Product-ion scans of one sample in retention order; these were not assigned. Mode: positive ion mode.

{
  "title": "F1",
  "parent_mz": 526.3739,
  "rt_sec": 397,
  "mass_to_charge": [95.086, 139.077, 172.113, 191.175, 199.112, 203.178, 227.130, 245.142, 249.080, 275.199, 277.178, 285.238, 313.218, 379.221, 467.316, 469.284, 491.372, 493.379, 523.351, 524.316, 524.351, 524.422],
  "rel": [68, 75, 44, 72, 100, 63, 71, 50, 51, 45, 76, 58, 55, 59, 55, 48, 67, 51, 99, 90, 65, 85]
}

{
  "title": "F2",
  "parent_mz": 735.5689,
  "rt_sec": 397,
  "mass_to_charge": [171.101, 209.116, 211.091, 259.211, 362.241, 385.245, 403.236, 407.224, 437.222, 447.289, 467.253, 505.357, 529.350, 533.361, 546.313, 547.369, 547.438, 717.452, 731.466, 732.455, 732.487, 733.464],
  "rel": [22, 18, 19, 18, 20, 17, 17, 17, 23, 17, 17, 18, 17, 24, 18, 45, 17, 32, 25, 18, 33, 100]
}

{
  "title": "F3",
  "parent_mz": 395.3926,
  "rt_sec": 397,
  "mass_to_charge": [91.053, 105.069, 107.085, 117.071, 119.085, 128.058, 129.069, 130.071, 131.087, 133.099, 145.102, 146.104, 147.119, 157.099, 158.106, 159.118, 160.119, 161.130, 162.134, 199.144, 241.196, 255.219],
  "rel": [32, 62, 29, 42, 46, 22, 47, 28, 48, 47, 68, 26, 32, 24, 24, 100, 28, 26, 25, 28, 26, 29]
}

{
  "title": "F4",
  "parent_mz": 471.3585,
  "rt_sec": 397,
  "mass_to_charge": [105.074, 109.070, 115.060, 121.067, 139.070, 143.042, 163.113, 168.064, 175.073, 186.994, 203.082, 220.134, 227.158, 228.094, 231.086, 241.157, 275.130, 300.235, 302.129, 313.261, 379.335, 469.312],
  "rel": [24, 23, 27, 21, 19, 23, 19, 25, 22, 20, 22, 23, 22, 21, 21, 36, 21, 21, 22, 21, 23, 100]
}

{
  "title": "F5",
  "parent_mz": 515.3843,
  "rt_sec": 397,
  "mass_to_charge": [125.099, 145.035, 151.150, 157.087, 163.070, 189.176, 191.057, 198.122, 207.211, 250.123, 256.233, 298.295, 335.250, 397.270, 427.346, 457.338, 473.355, 482.315, 494.279, 512.316, 513.282, 513.344],
  "rel": [35, 20, 19, 19, 21, 19, 28, 21, 23, 19, 21, 20, 21, 29, 20, 20, 27, 39, 23, 30, 24, 100]
}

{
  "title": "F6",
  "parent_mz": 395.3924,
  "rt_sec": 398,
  "mass_to_charge": [91.054, 95.085, 105.070, 107.084, 109.101, 115.054, 117.067, 119.088, 129.070, 131.083, 133.102, 143.085, 144.089, 145.100, 157.100, 159.117, 161.135, 171.120, 173.130, 187.148, 199.151, 213.163],
  "rel": [24, 29, 100, 26, 28, 45, 46, 45, 73, 47, 25, 48, 29, 66, 72, 47, 44, 27, 30, 42, 25, 44]
}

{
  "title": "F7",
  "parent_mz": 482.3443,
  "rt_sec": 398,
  "mass_to_charge": [100.901, 123.116, 159.114, 175.152, 177.160, 187.107, 187.150, 189.166, 195.105, 197.083, 203.107, 253.101, 321.231, 353.751, 397.150, 407.330, 427.260, 449.333, 479.295, 479.325, 480.294, 480.331],
  "rel": [30, 34, 27, 35, 35, 29, 49, 33, 34, 40, 27, 29, 26, 27, 27, 32, 29, 36, 47, 66, 33, 100]
}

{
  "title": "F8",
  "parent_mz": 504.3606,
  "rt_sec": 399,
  "mass_to_charge": [109.099, 133.102, 134.883, 150.071, 159.117, 163.080, 173.925, 182.128, 233.116, 273.181, 293.211, 315.128, 337.230, 424.162, 469.292, 485.339, 499.683, 501.315, 501.358, 502.328, 502.361, 502.368],
  "rel": [37, 39, 32, 37, 42, 55, 34, 34, 57, 100, 93, 36, 43, 34, 32, 41, 33, 63, 81, 75, 41, 54]
}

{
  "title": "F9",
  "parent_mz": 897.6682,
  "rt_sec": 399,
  "mass_to_charge": [101.099, 122.073, 134.851, 165.082, 211.169, 227.131, 307.131, 443.234, 459.270, 465.329, 475.299, 477.205, 493.317, 511.264, 513.369, 575.319, 591.393, 893.546, 893.570, 894.559, 895.527, 895.587],
  "rel": [47, 41, 43, 46, 42, 53, 57, 56, 41, 43, 40, 45, 49, 40, 43, 41, 47, 53, 49, 43, 100, 68]
}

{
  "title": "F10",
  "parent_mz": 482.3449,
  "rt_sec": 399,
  "mass_to_charge": [93.973, 107.084, 109.100, 145.098, 187.155, 191.182, 195.141, 240.134, 247.176, 292.311, 306.149, 312.252, 331.228, 403.045, 408.328, 423.336, 425.296, 459.868, 468.759, 479.286, 479.337, 480.322],
  "rel": [41, 41, 57, 67, 69, 56, 66, 43, 47, 44, 43, 49, 41, 42, 44, 58, 45, 43, 48, 43, 100, 72]
}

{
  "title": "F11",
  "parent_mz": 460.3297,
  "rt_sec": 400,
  "mass_to_charge": [102.067, 149.134, 157.096, 161.085, 171.113, 175.142, 176.846, 221.129, 229.219, 231.121, 265.113, 272.156, 285.205, 298.254, 334.104, 335.720, 351.205, 361.211, 382.775, 429.116, 442.759, 458.802],
  "rel": [53, 51, 57, 56, 53, 65, 49, 59, 86, 100, 53, 50, 49, 59, 49, 50, 53, 53, 54, 52, 53, 52]
}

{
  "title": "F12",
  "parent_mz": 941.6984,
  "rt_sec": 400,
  "mass_to_charge": [156.065, 184.074, 227.135, 229.167, 248.148, 313.179, 350.125, 428.202, 429.421, 435.273, 463.303, 525.352, 593.326, 617.366, 633.425, 698.476, 787.434, 937.620, 938.591, 939.506, 939.581, 939.642],
  "rel": [58, 70, 94, 61, 71, 74, 58, 100, 62, 58, 74, 67, 59, 78, 65, 58, 63, 69, 61, 87, 83, 63]
}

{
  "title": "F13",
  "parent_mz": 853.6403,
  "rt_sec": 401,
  "mass_to_charge": [151.113, 161.094, 184.073, 195.102, 197.124, 223.139, 227.130, 239.080, 285.225, 304.051, 393.218, 427.213, 433.233, 482.331, 490.766, 500.315, 529.338, 679.420, 833.480, 851.497, 851.534, 851.574],
  "rel": [38, 40, 42, 41, 39, 45, 61, 41, 44, 40, 44, 68, 45, 42, 38, 38, 48, 47, 45, 46, 100, 68]
}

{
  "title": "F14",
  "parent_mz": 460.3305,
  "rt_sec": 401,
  "mass_to_charge": [78.032, 82.063, 97.100, 173.128, 213.144, 230.104, 231.130, 276.084, 285.240, 286.240, 387.305, 398.193, 399.293, 417.348, 441.325, 443.336, 450.323, 457.309, 457.346, 458.302, 458.335, 458.348],
  "rel": [44, 43, 44, 44, 43, 44, 57, 48, 49, 53, 48, 46, 48, 44, 94, 51, 47, 81, 62, 100, 66, 67]
}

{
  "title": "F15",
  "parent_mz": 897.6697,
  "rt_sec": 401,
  "mass_to_charge": [123.117, 154.128, 163.093, 193.121, 215.112, 249.111, 291.198, 325.149, 359.215, 423.240, 427.207, 571.361, 583.311, 631.379, 893.555, 893.617, 894.558, 894.623, 895.536, 895.562, 895.582, 895.660],
  "rel": [56, 39, 50, 45, 56, 39, 52, 39, 48, 43, 46, 41, 41, 44, 53, 95, 53, 58, 100, 75, 42, 39]
}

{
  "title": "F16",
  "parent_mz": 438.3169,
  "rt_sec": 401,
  "mass_to_charge": [109.100, 115.045, 136.078, 137.093, 149.133, 155.114, 166.090, 182.094, 208.106, 221.120, 235.176, 238.146, 262.188, 263.222, 290.238, 300.683, 337.680, 395.286, 405.345, 423.335, 435.307, 436.312],
  "rel": [36, 33, 33, 33, 32, 31, 32, 35, 34, 32, 31, 36, 32, 31, 37, 31, 31, 31, 48, 33, 83, 100]
}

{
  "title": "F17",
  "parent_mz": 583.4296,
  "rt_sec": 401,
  "mass_to_charge": [123.081, 137.060, 155.108, 165.100, 245.210, 267.157, 267.183, 269.137, 311.252, 340.242, 344.241, 393.311, 416.334, 418.322, 438.289, 523.355, 558.037, 580.348, 580.403, 580.466, 581.370, 581.609],
  "rel": [59, 44, 55, 39, 38, 40, 41, 50, 43, 38, 39, 61, 54, 39, 40, 46, 41, 61, 78, 40, 100, 39]
}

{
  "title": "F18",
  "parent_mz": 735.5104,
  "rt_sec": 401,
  "mass_to_charge": [125.057, 151.117, 211.093, 227.130, 335.185, 435.215, 437.268, 438.322, 445.290, 479.255, 517.321, 523.357, 535.330, 545.361, 547.361, 717.456, 718.447, 719.474, 730.466, 732.459, 732.513, 733.479],
  "rel": [27, 36, 33, 28, 29, 29, 29, 24, 24, 39, 26, 29, 35, 39, 32, 46, 27, 27, 25, 32, 39, 100]
}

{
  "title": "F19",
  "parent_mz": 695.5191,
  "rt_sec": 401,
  "mass_to_charge": [107.085, 121.103, 125.098, 150.061, 153.091, 159.117, 171.108, 184.074, 227.128, 415.235, 436.233, 493.320, 507.357, 508.368, 521.328, 553.249, 675.434, 691.460, 691.505, 692.450, 692.489, 693.454],
  "rel": [31, 30, 32, 27, 42, 33, 29, 95, 85, 30, 26, 33, 32, 27, 26, 26, 38, 26, 27, 55, 26, 100]
}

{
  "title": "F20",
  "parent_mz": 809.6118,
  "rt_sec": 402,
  "mass_to_charge": [119.084, 121.099, 127.071, 161.090, 165.110, 171.097, 171.118, 184.073, 209.122, 227.116, 307.192, 419.230, 467.343, 483.280, 493.334, 499.270, 529.315, 653.465, 806.503, 806.566, 807.511, 807.553],
  "rel": [21, 20, 21, 23, 22, 20, 24, 100, 20, 19, 18, 23, 21, 34, 20, 22, 19, 19, 31, 20, 52, 37]
}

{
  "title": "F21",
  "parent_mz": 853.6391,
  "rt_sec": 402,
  "mass_to_charge": [94.865, 95.048, 159.115, 292.189, 321.240, 325.273, 329.176, 351.214, 392.220, 417.215, 435.247, 517.324, 529.303, 585.365, 629.402, 662.406, 685.456, 691.437, 849.533, 850.555, 851.549, 851.644],
  "rel": [48, 47, 67, 50, 48, 47, 54, 58, 50, 66, 62, 68, 46, 55, 48, 46, 53, 64, 55, 63, 100, 61]
}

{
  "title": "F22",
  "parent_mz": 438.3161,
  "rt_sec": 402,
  "mass_to_charge": [105.072, 121.102, 123.080, 135.084, 137.131, 147.113, 148.095, 153.184, 179.125, 226.137, 232.148, 256.255, 273.092, 273.184, 289.219, 291.211, 298.178, 321.243, 355.226, 372.653, 435.306, 436.309],
  "rel": [100, 83, 50, 69, 78, 51, 58, 60, 52, 54, 56, 53, 64, 50, 52, 53, 60, 71, 52, 59, 78, 100]
}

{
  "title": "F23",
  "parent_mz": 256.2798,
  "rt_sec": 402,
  "mass_to_charge": [97.063, 102.089, 151.941, 158.161, 169.012, 172.173, 178.814, 192.001, 196.215, 200.204, 201.207, 205.204, 213.775, 214.214, 215.220, 220.208],
  "rel": [31, 59, 31, 48, 68, 56, 41, 49, 58, 100, 42, 41, 28, 46, 54, 54]
}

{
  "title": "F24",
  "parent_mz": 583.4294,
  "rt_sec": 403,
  "mass_to_charge": [96.090, 105.991, 131.095, 147.073, 151.114, 153.085, 157.092, 199.090, 207.091, 215.179, 249.149, 249.178, 256.261, 269.089, 270.133, 313.276, 335.232, 335.265, 363.251, 479.366, 580.370, 581.365],
  "rel": [35, 35, 38, 35, 43, 38, 35, 40, 35, 51, 34, 34, 46, 54, 54, 53, 33, 33, 44, 38, 58, 100]
}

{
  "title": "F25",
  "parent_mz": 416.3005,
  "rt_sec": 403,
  "mass_to_charge": [111.087, 111.122, 123.042, 123.117, 126.984, 129.063, 184.123, 200.100, 217.190, 221.236, 235.197, 250.271, 265.107, 281.244, 286.261, 351.213, 365.322, 400.303, 401.362, 413.773, 414.267, 414.297],
  "rel": [51, 55, 44, 43, 46, 47, 50, 45, 45, 45, 43, 54, 49, 44, 58, 61, 63, 46, 49, 53, 100, 45]
}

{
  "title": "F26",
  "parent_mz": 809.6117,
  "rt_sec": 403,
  "mass_to_charge": [117.109, 153.108, 163.111, 168.145, 170.113, 184.072, 227.132, 243.178, 287.156, 333.199, 363.069, 371.173, 395.208, 435.266, 469.319, 505.334, 507.359, 629.647, 805.526, 805.589, 806.438, 807.519],
  "rel": [30, 28, 35, 33, 29, 100, 52, 40, 29, 31, 28, 31, 33, 34, 29, 36, 32, 44, 36, 33, 35, 71]
}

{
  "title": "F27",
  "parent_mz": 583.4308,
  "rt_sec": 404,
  "mass_to_charge": [123.075, 149.133, 172.066, 173.132, 182.073, 185.150, 201.086, 203.000, 211.093, 252.102, 312.026, 313.281, 321.244, 370.683, 381.232, 407.341, 525.383, 530.964, 570.921, 580.398, 581.370, 581.621],
  "rel": [15, 14, 14, 15, 14, 14, 14, 15, 21, 14, 15, 17, 14, 17, 15, 16, 17, 14, 14, 26, 100, 19]
}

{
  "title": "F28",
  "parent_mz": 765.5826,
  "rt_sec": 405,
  "mass_to_charge": [120.052, 128.067, 137.102, 165.098, 213.130, 227.132, 239.120, 251.153, 339.246, 396.279, 409.201, 427.244, 451.278, 523.348, 567.761, 604.377, 653.393, 706.455, 710.680, 751.889, 761.486, 763.490],
  "rel": [38, 41, 36, 45, 48, 46, 35, 40, 41, 35, 39, 66, 44, 35, 35, 41, 45, 41, 35, 38, 59, 100]
}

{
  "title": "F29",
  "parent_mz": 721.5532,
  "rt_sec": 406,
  "mass_to_charge": [146.987, 171.103, 185.090, 207.101, 214.139, 249.104, 257.128, 267.161, 349.188, 365.222, 401.230, 419.241, 465.337, 476.277, 489.305, 561.336, 645.463, 717.491, 718.479, 719.463, 719.969, 720.047],
  "rel": [25, 26, 26, 36, 45, 34, 35, 31, 26, 32, 34, 28, 32, 28, 27, 42, 30, 49, 53, 100, 37, 45]
}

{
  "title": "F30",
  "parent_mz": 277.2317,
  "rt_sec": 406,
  "mass_to_charge": [59.013, 98.870, 105.056, 106.073, 107.072, 121.089, 122.124, 126.123, 134.060, 134.084, 135.062, 148.076, 149.019, 149.862, 150.055, 151.062, 152.067, 152.093, 166.088, 190.064, 261.126, 262.143],
  "rel": [5, 7, 4, 5, 4, 7, 6, 6, 19, 10, 12, 4, 6, 6, 45, 100, 17, 7, 25, 8, 6, 5]
}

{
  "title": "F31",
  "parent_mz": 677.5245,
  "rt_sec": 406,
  "mass_to_charge": [120.095, 125.092, 155.068, 158.088, 176.112, 177.108, 184.076, 245.141, 267.130, 347.262, 349.272, 363.222, 367.177, 409.253, 427.232, 491.319, 559.353, 563.361, 674.417, 675.140, 675.442, 675.531],
  "rel": [20, 27, 19, 20, 19, 21, 26, 19, 24, 22, 24, 20, 22, 19, 21, 20, 29, 20, 21, 19, 100, 24]
}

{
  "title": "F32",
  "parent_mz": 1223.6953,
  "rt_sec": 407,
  "mass_to_charge": [153.093, 179.073, 226.960, 293.172, 294.218, 365.198, 395.820, 412.354, 433.216, 563.355, 568.357, 587.388, 599.275, 631.407, 632.427, 644.923, 653.435, 753.460, 756.422, 823.390, 839.399, 1221.736],
  "rel": [53, 50, 50, 52, 51, 53, 65, 100, 50, 66, 68, 63, 54, 61, 55, 50, 61, 62, 55, 70, 59, 72]
}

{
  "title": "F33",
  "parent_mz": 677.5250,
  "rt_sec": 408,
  "mass_to_charge": [97.099, 109.098, 131.085, 153.092, 347.176, 347.251, 349.189, 349.271, 353.267, 361.241, 365.225, 367.223, 371.224, 380.219, 389.239, 395.216, 455.375, 473.334, 519.321, 535.325, 659.464, 675.428],
  "rel": [35, 27, 28, 32, 30, 56, 32, 100, 26, 31, 28, 29, 36, 27, 28, 27, 26, 33, 29, 32, 40, 56]
}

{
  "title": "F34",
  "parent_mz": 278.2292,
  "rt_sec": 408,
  "mass_to_charge": [98.025, 105.899, 106.065, 107.083, 120.075, 124.056, 132.122, 134.060, 135.057, 149.024, 150.055, 151.063, 152.066, 152.093, 153.061, 166.088, 167.088, 167.107, 209.105, 247.135, 260.240],
  "rel": [6, 4, 9, 4, 5, 5, 7, 29, 5, 7, 40, 100, 22, 5, 5, 41, 5, 5, 7, 5, 5]
}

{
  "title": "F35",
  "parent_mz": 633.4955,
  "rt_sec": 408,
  "mass_to_charge": [298.151, 315.162, 317.175, 333.164, 334.171, 353.265, 475.338, 476.319, 476.354, 598.431, 605.903, 613.405, 614.409, 630.416, 631.418],
  "rel": [11, 24, 27, 14, 15, 16, 17, 14, 13, 11, 15, 14, 12, 15, 100]
}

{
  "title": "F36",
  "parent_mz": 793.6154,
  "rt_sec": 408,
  "mass_to_charge": [125.062, 133.100, 168.109, 184.072, 217.161, 273.171, 347.255, 349.219, 353.271, 419.238, 465.328, 466.338, 467.310, 471.239, 493.368, 633.387, 633.835, 737.506, 789.514, 790.489, 791.479, 791.519],
  "rel": [41, 37, 29, 45, 28, 30, 34, 27, 56, 33, 70, 44, 30, 35, 28, 40, 27, 29, 35, 51, 100, 71]
}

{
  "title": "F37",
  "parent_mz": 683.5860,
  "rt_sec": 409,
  "mass_to_charge": [91.056, 109.068, 123.115, 159.082, 171.102, 173.106, 227.124, 252.117, 321.239, 353.264, 354.270, 355.265, 371.235, 427.260, 493.323, 505.340, 538.371, 569.330, 679.486, 680.412, 680.464, 681.444],
  "rel": [17, 15, 23, 13, 17, 13, 29, 14, 13, 100, 34, 15, 15, 13, 15, 16, 17, 14, 14, 14, 28, 26]
}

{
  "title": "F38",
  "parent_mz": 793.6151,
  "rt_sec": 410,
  "mass_to_charge": [107.084, 133.100, 147.114, 237.144, 283.021, 341.325, 345.212, 429.255, 431.326, 433.161, 434.163, 437.285, 437.317, 465.325, 637.358, 675.377, 693.434, 789.452, 789.490, 790.512, 791.462, 791.507],
  "rel": [40, 43, 51, 40, 41, 39, 52, 42, 52, 47, 47, 47, 62, 65, 37, 40, 49, 38, 42, 84, 60, 100]
}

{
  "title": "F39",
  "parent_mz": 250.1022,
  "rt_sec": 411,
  "mass_to_charge": [105.032, 126.052, 127.049, 140.144, 150.041, 151.054, 152.060, 165.064, 175.050, 176.063, 177.069, 178.075, 179.058, 179.080, 180.066, 201.060, 202.064, 203.073, 204.081, 205.073, 232.075, 233.081],
  "rel": [12, 8, 8, 7, 10, 29, 18, 11, 11, 75, 45, 26, 14, 10, 7, 17, 10, 100, 69, 8, 20, 10]
}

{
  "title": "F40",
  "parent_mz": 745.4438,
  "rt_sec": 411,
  "mass_to_charge": [171.118, 193.121, 225.130, 245.137, 272.066, 313.268, 321.163, 321.236, 331.181, 333.190, 381.269, 384.193, 385.197, 386.200, 387.243, 429.258, 445.238, 465.334, 603.392, 743.459, 743.496, 745.450],
  "rel": [6, 6, 6, 7, 18, 7, 7, 6, 7, 5, 7, 100, 37, 12, 8, 7, 6, 5, 6, 11, 8, 20]
}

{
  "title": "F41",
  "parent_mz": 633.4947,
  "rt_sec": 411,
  "mass_to_charge": [107.085, 135.118, 147.117, 149.100, 199.151, 273.151, 279.129, 285.145, 315.156, 316.159, 317.172, 329.205, 333.165, 425.728, 431.272, 445.288, 449.298, 465.322, 479.332, 480.290, 630.398, 631.415],
  "rel": [17, 22, 17, 12, 15, 13, 13, 13, 26, 16, 34, 13, 45, 13, 14, 13, 13, 14, 14, 12, 23, 100]
}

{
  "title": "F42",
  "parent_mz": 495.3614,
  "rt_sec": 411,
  "mass_to_charge": [91.056, 105.068, 119.091, 130.070, 130.908, 133.111, 139.079, 161.146, 163.110, 193.077, 200.089, 229.041, 232.088, 237.220, 347.247, 413.324, 414.318, 453.265, 492.295, 492.332, 493.315, 493.340],
  "rel": [36, 33, 32, 36, 39, 42, 40, 33, 32, 35, 41, 36, 35, 32, 37, 55, 68, 32, 32, 36, 67, 100]
}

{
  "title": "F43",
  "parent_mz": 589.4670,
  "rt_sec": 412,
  "mass_to_charge": [105.070, 151.109, 155.072, 157.102, 190.134, 197.127, 207.134, 209.114, 293.193, 317.173, 321.258, 329.139, 349.288, 353.284, 411.361, 412.367, 447.279, 500.364, 503.319, 571.344, 587.396, 587.462],
  "rel": [28, 27, 36, 27, 31, 27, 28, 28, 44, 70, 28, 29, 28, 28, 100, 44, 28, 28, 42, 27, 54, 34]
}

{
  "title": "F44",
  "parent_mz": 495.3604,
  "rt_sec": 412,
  "mass_to_charge": [93.068, 116.063, 125.059, 127.060, 147.117, 151.118, 159.080, 161.094, 165.091, 197.082, 223.097, 266.149, 305.193, 306.229, 335.210, 371.265, 391.205, 413.326, 414.327, 419.278, 432.364, 493.319],
  "rel": [16, 14, 21, 14, 14, 26, 24, 14, 16, 26, 15, 15, 16, 18, 15, 17, 14, 100, 17, 14, 16, 31]
}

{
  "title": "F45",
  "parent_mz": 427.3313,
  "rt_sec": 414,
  "mass_to_charge": [95.084, 105.070, 110.065, 114.881, 121.062, 128.143, 135.080, 144.904, 153.075, 189.042, 219.117, 223.139, 226.131, 267.154, 282.180, 301.142, 302.157, 327.137, 328.310, 413.330, 415.836, 425.288],
  "rel": [4, 4, 5, 4, 4, 4, 5, 4, 4, 4, 4, 4, 4, 4, 4, 7, 4, 4, 4, 4, 4, 100]
}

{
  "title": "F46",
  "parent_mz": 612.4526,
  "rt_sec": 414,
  "mass_to_charge": [163.113, 203.053, 223.097, 275.203, 293.215, 315.157, 317.166, 318.180, 319.216, 423.335, 449.264, 451.333, 471.311, 487.314, 531.368, 547.352, 569.391, 609.396, 609.887, 610.344, 610.398, 610.842],
  "rel": [33, 100, 41, 48, 48, 41, 38, 44, 36, 40, 32, 44, 33, 33, 31, 44, 32, 96, 32, 40, 91, 35]
}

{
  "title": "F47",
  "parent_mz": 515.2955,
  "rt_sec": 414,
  "mass_to_charge": [109.097, 125.062, 133.099, 140.104, 142.939, 145.102, 152.874, 155.116, 163.115, 167.070, 207.062, 226.155, 265.118, 313.189, 313.277, 314.285, 327.273, 368.198, 435.299, 471.345, 477.340, 513.364],
  "rel": [30, 30, 49, 32, 49, 33, 33, 34, 32, 36, 35, 35, 36, 32, 68, 34, 31, 34, 44, 35, 36, 100]
}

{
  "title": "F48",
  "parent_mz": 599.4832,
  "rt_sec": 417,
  "mass_to_charge": [122.064, 124.123, 133.103, 157.096, 161.103, 205.210, 223.115, 256.236, 280.063, 301.145, 351.697, 354.391, 411.315, 412.118, 447.296, 483.362, 514.198, 568.385, 585.619, 595.875, 597.338, 597.396],
  "rel": [48, 47, 53, 60, 59, 46, 46, 48, 45, 52, 48, 46, 53, 49, 49, 72, 53, 49, 47, 47, 63, 100]
}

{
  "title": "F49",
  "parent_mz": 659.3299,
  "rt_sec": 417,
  "mass_to_charge": [109.078, 139.168, 147.118, 151.112, 156.044, 161.104, 173.107, 186.144, 245.169, 281.192, 317.176, 319.194, 327.151, 335.177, 361.194, 391.163, 406.209, 499.345, 656.443, 657.428, 657.444, 657.542],
  "rel": [28, 28, 47, 32, 29, 28, 35, 38, 32, 38, 56, 41, 26, 54, 29, 37, 27, 33, 33, 100, 47, 30]
}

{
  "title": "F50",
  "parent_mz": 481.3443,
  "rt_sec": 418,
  "mass_to_charge": [105.082, 123.044, 125.094, 131.083, 135.077, 149.099, 153.090, 169.136, 179.151, 181.124, 191.183, 227.122, 241.110, 250.051, 269.153, 303.184, 311.306, 323.181, 363.284, 417.314, 449.284, 479.344],
  "rel": [73, 75, 85, 75, 78, 89, 100, 78, 89, 80, 73, 82, 78, 76, 73, 89, 89, 71, 73, 75, 84, 76]
}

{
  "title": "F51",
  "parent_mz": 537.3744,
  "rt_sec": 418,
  "mass_to_charge": [107.089, 125.099, 129.830, 135.128, 147.078, 151.057, 163.182, 177.166, 193.088, 193.190, 209.105, 227.114, 237.153, 278.146, 283.146, 283.260, 358.061, 374.240, 475.291, 535.316, 535.365, 535.430],
  "rel": [39, 36, 38, 36, 36, 37, 44, 42, 40, 39, 38, 37, 37, 45, 42, 37, 38, 39, 36, 100, 83, 52]
}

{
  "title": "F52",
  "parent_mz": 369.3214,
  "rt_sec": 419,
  "mass_to_charge": [72.973, 79.030, 93.030, 98.945, 125.099, 131.001, 131.081, 132.994, 133.102, 143.083, 157.102, 159.203, 173.137, 180.186, 197.102, 207.023, 255.209, 300.193, 311.148, 317.980, 347.903, 367.168],
  "rel": [77, 73, 73, 86, 79, 80, 98, 79, 75, 89, 95, 75, 86, 95, 86, 86, 77, 77, 73, 100, 91, 79]
}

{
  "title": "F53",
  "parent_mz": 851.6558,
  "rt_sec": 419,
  "mass_to_charge": [135.083, 138.138, 184.074, 189.094, 227.122, 252.168, 279.195, 303.140, 353.196, 369.293, 379.221, 554.346, 579.314, 609.319, 611.855, 627.313, 661.450, 835.560, 847.569, 848.509, 849.528, 849.567],
  "rel": [27, 29, 27, 27, 44, 30, 28, 27, 35, 51, 31, 30, 34, 28, 37, 28, 30, 36, 46, 49, 100, 48]
}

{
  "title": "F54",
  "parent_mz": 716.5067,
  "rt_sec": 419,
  "mass_to_charge": [145.050, 227.128, 237.137, 245.146, 261.194, 291.197, 303.126, 401.231, 414.297, 419.241, 421.240, 461.277, 479.784, 529.353, 639.459, 647.329, 661.505, 697.454, 705.678, 713.451, 714.251, 714.457],
  "rel": [25, 80, 24, 37, 24, 29, 32, 29, 24, 31, 27, 26, 24, 34, 29, 42, 24, 26, 26, 100, 30, 84]
}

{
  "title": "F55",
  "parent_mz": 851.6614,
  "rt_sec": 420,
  "mass_to_charge": [123.117, 186.106, 190.091, 193.128, 261.096, 356.160, 433.223, 439.226, 446.287, 447.292, 475.347, 577.334, 645.394, 661.417, 691.440, 695.430, 844.736, 847.094, 847.552, 848.562, 848.870, 849.562],
  "rel": [41, 39, 41, 50, 48, 40, 39, 42, 44, 39, 38, 39, 48, 39, 41, 38, 41, 42, 39, 41, 39, 100]
}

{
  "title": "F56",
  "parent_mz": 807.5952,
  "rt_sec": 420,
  "mass_to_charge": [150.098, 158.996, 184.074, 236.100, 277.180, 283.120, 335.177, 423.270, 455.247, 463.305, 495.343, 501.285, 501.343, 503.319, 651.415, 781.027, 803.476, 803.503, 804.478, 804.544, 805.499, 805.528],
  "rel": [26, 26, 40, 27, 31, 36, 31, 34, 40, 34, 39, 31, 34, 31, 32, 27, 26, 36, 41, 30, 40, 100]
}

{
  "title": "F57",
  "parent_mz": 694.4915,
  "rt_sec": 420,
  "mass_to_charge": [227.124, 239.144, 309.211, 311.938, 349.277, 359.222, 395.310, 401.232, 425.281, 449.361, 549.376, 581.397, 586.891, 623.434, 633.401, 655.652, 677.493, 684.014, 691.364, 691.460, 692.369, 692.452],
  "rel": [6, 6, 6, 6, 7, 8, 6, 8, 6, 6, 7, 6, 6, 7, 7, 7, 7, 7, 100, 31, 47, 25]
}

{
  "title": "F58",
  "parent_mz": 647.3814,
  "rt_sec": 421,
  "mass_to_charge": [51.942, 158.111, 195.056, 283.110, 291.192, 333.165, 335.219, 337.236, 345.211, 401.227, 445.260, 447.264, 477.279, 527.391, 529.383, 547.354, 564.363, 583.440, 643.463, 644.393, 644.452, 645.424],
  "rel": [22, 23, 27, 26, 23, 27, 33, 35, 34, 24, 27, 31, 22, 100, 22, 25, 27, 29, 23, 25, 32, 79]
}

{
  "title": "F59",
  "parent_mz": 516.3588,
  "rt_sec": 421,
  "mass_to_charge": [48.036, 68.055, 93.071, 121.102, 129.061, 133.099, 149.098, 171.102, 184.080, 211.059, 239.140, 247.025, 312.244, 331.235, 381.212, 383.300, 436.351, 443.885, 451.306, 477.332, 513.349, 514.354],
  "rel": [41, 41, 38, 58, 42, 36, 39, 42, 42, 38, 40, 37, 36, 38, 40, 38, 44, 40, 42, 66, 100, 79]
}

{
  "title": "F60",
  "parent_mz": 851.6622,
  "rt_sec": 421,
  "mass_to_charge": [121.065, 171.107, 181.097, 184.072, 198.991, 228.139, 247.126, 249.162, 339.172, 397.217, 493.332, 511.328, 522.344, 564.380, 779.424, 807.995, 833.262, 847.557, 848.874, 849.453, 849.514, 849.547],
  "rel": [55, 43, 32, 36, 35, 39, 45, 37, 38, 35, 46, 37, 37, 37, 35, 35, 34, 47, 32, 35, 100, 64]
}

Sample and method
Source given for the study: LapTop
Acquired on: maXis
Study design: 47 runs from 96-well plate positions, measured on a maXis instrument.
Project: LapTop v2
